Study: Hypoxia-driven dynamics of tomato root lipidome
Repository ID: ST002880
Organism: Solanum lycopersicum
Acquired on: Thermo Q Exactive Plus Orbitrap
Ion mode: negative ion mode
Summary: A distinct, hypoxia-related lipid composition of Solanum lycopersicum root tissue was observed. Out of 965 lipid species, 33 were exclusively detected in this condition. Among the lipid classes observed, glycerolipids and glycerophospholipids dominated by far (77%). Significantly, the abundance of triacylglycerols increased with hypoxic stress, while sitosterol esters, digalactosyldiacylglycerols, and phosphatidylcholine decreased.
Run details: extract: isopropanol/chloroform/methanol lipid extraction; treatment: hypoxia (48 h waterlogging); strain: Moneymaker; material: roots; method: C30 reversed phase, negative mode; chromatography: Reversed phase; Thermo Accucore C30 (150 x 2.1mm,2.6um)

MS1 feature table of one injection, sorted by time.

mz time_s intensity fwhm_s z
887.6987 1559 5.3e5 8 1
112.9804 1559 2.4e5 39 -
239.0596 1560 2.0e5 8 -
313.0788 1560 1.6e5 7 -
165.0400 1560 1.4e5 8 -
639.5718 1560 8.4e4 8 1
111.0074 1560 6.1e4 42 -
755.5808 1560 5.5e4 8 -
223.0280 1562 1.1e5 8 -
437.2059 1563 1.7e5 21 -
333.8562 1567 6.7e4 18 -
211.8501 1568 1.3e5 16 -
214.8460 1568 1.3e5 24 -
134.8934 1570 6.2e5 15 -
212.8491 1570 3.2e5 24 -
209.8493 1570 2.3e5 16 -
210.8484 1570 2.2e5 24 -
206.8503 1570 2.1e5 26 -
214.8510 1570 1.3e5 24 -
180.8586 1570 1.1e5 13 -
178.8582 1570 8.4e4 15 -
177.8592 1570 8.2e4 19 -
174.8601 1570 8.0e4 23 -
112.9802 1571 2.4e5 16 -
136.8905 1571 1.9e5 28 1
196.8539 1571 6.7e4 16 -
176.8582 1571 5.5e4 15 -
336.8558 1573 9.2e4 29 -
208.8483 1575 1.4e5 26 -
882.6962 1575 1.1e5 7 -
724.6829 1576 1.0e5 8 1
112.9974 1576 6.2e4 15 -
913.7142 1578 2.6e5 8 1
239.0596 1578 1.9e5 8 -
313.0787 1578 1.3e5 6 -
165.0400 1578 1.2e5 8 -
112.9460 1580 2.0e5 19 -
693.6194 1580 1.8e5 6 1
887.6986 1581 1.1e5 7 -
112.9447 1583 2.1e5 31 -
597.1890 1584 1.9e5 65 -
643.1788 1584 1.1e5 31 -
555.4979 1584 7.0e4 16 1
113.0246 1586 8.1e4 13 -
112.9457 1588 2.2e5 10 -
280.8985 1588 1.9e5 15 -
189.8883 1588 1.3e5 29 -
154.9727 1589 3.3e5 8 -
248.8494 1589 1.7e5 11 -
319.8729 1589 1.5e5 19 -
243.8535 1589 1.5e5 10 -
320.0600 1589 1.1e5 10 -
251.8853 1589 1.0e5 15 -
250.8472 1589 9.8e4 11 -
329.9019 1589 8.5e4 15 -
397.8890 1589 8.4e4 10 -
180.9723 1591 5.1e5 10 -
163.8393 1591 3.3e5 11 -
165.8364 1591 3.2e5 13 -
224.8799 1591 2.8e5 70 -
241.8564 1591 2.5e5 8 -
195.0244 1591 2.4e5 10 -
187.8881 1591 2.4e5 68 -
172.8291 1591 2.1e5 11 -
183.8972 1591 1.6e5 16 -
246.8524 1591 1.6e5 10 -
264.9345 1591 1.5e5 8 -
173.8683 1591 1.4e5 8 -
186.8873 1591 1.3e5 50 -
129.8781 1591 1.2e5 10 -
192.8897 1591 1.2e5 71 -
314.0972 1591 1.1e5 11 -
175.8653 1591 9.9e4 10 -
167.8333 1591 9.1e4 13 -
293.0494 1591 9.0e4 10 -
144.0267 1591 8.2e4 10 -
174.8283 1591 8.1e4 13 -
131.8751 1591 7.7e4 8 -
127.0364 1591 5.9e4 10 -
583.1365 1591 5.8e4 16 -
219.8783 1593 4.7e5 37 -
239.0596 1593 4.6e5 7 -
216.8792 1593 3.9e5 50 -
313.0788 1593 3.2e5 7 -
165.0400 1593 2.3e5 7 -
223.0281 1593 1.9e5 7 -
914.7179 1596 1.6e5 7 -
112.9801 1599 2.6e5 32 -
180.8832 1599 6.0e4 105 -
336.8558 1599 6.0e4 24 -
643.1788 1601 7.7e4 23 1
113.0230 1602 2.9e5 39 -
239.0596 1606 2.7e5 7 -
313.0788 1606 1.9e5 7 -
165.0399 1606 1.8e5 7 -
195.8789 1606 7.0e4 11 -
112.9803 1607 2.4e5 23 -
927.7301 1607 1.6e5 10 1
136.8905 1607 1.3e5 29 -
695.6345 1609 1.4e5 10 1
915.7302 1612 2.3e5 6 1
112.9975 1612 6.0e4 31 -
112.9448 1614 2.3e5 21 -
113.0240 1617 1.7e5 8 -
164.8881 1617 9.5e4 71 -
112.9458 1619 1.8e5 20 -
928.7333 1620 9.6e4 6 -
799.6980 1622 4.6e5 6 1
248.8494 1622 1.8e5 13 -
180.9723 1623 5.9e5 11 -
154.9727 1623 3.6e5 11 -
165.8364 1623 3.6e5 10 -
163.8393 1623 3.5e5 11 -
218.8775 1623 2.6e5 49 -
184.8890 1623 2.1e5 70 -
246.8525 1623 1.5e5 13 -
190.8586 1623 1.4e5 13 -
173.8682 1623 1.3e5 11 -
129.8781 1623 9.0e4 8 -
158.8922 1623 9.0e4 68 -
192.8559 1623 8.3e4 13 -
131.8751 1623 7.5e4 10 -
175.8653 1623 7.5e4 8 -
127.0364 1623 7.2e4 10 -
139.9070 1623 5.6e4 11 -
220.8771 1625 4.8e5 50 -
170.8324 1625 4.6e5 15 -
190.8876 1625 3.2e5 18 -
168.8354 1625 3.1e5 15 -
195.0244 1625 3.0e5 11 -
221.8784 1625 2.9e5 16 -
172.8291 1625 2.3e5 13 -
188.8870 1625 2.3e5 18 -
241.8564 1625 2.1e5 15 -
264.9345 1625 1.8e5 11 -
293.0493 1625 1.3e5 11 -
320.0600 1625 1.1e5 11 -
174.8282 1625 1.1e5 15 -
158.9771 1625 9.5e4 21 -
167.8333 1625 8.7e4 11 -
144.0267 1625 8.4e4 11 -
239.0596 1627 3.7e5 6 -
313.0788 1627 2.9e5 6 -
165.0400 1627 2.3e5 6 -
223.0280 1627 1.5e5 6 -
915.7303 1632 4.0e5 6 1
112.9803 1632 2.3e5 39 -
117.9350 1636 3.3e5 166 -
239.0596 1636 3.3e5 6 -
313.0788 1636 2.0e5 6 -
165.0400 1636 1.9e5 6 -
162.8875 1636 8.1e4 8 -
198.8804 1636 7.9e4 8 -
941.7457 1641 4.6e5 8 1
929.7457 1645 1.7e5 7 1
723.6661 1645 6.7e4 7 -
112.9802 1646 2.4e5 47 -
955.7611 1651 6.1e5 8 1
239.0596 1653 3.3e5 8 -
313.0787 1653 2.3e5 7 -
929.7460 1653 2.1e5 7 1
165.0399 1653 1.9e5 7 -
264.9345 1653 1.3e5 8 -
223.0280 1653 1.1e5 15 -
250.8471 1653 1.1e5 54 -
943.7610 1656 5.6e5 7 1
113.0231 1658 2.7e5 8 -
955.7611 1661 5.0e5 8 1
321.8698 1661 5.9e4 63 -
145.0495 1663 3.5e5 33 -
167.8333 1663 6.5e4 47 -
711.6665 1666 4.7e5 8 1
158.9771 1666 7.5e4 31 -
113.0240 1667 1.8e5 11 -
943.7612 1671 4.8e5 8 1
957.7769 1674 4.1e5 7 1
112.9449 1676 2.1e5 23 -
969.7768 1680 5.7e5 7 1
174.8282 1680 8.0e4 37 -
112.9804 1682 2.5e5 52 -
280.8984 1685 1.9e5 85 -
196.8783 1685 1.7e5 130 -
319.8728 1685 1.6e5 78 -
983.7923 1687 1.6e5 10 1
248.9735 1687 6.2e4 10 -
212.8453 1692 5.8e4 11 -
739.6979 1695 5.0e5 6 1
207.0505 1695 9.0e4 16 -
112.9460 1697 2.0e5 21 -
193.8788 1702 1.2e5 143 -
180.8832 1702 5.9e4 151 -
158.9771 1702 5.6e4 11 -
997.8079 1703 1.3e5 7 1
112.9803 1705 2.7e5 34 -
985.8077 1706 1.8e5 8 1
190.8796 1706 9.8e4 133 -
753.7133 1710 5.4e5 7 1
192.8779 1710 6.9e4 128 -
169.0497 1711 6.9e4 257 -
867.7815 1713 1.9e5 10 1
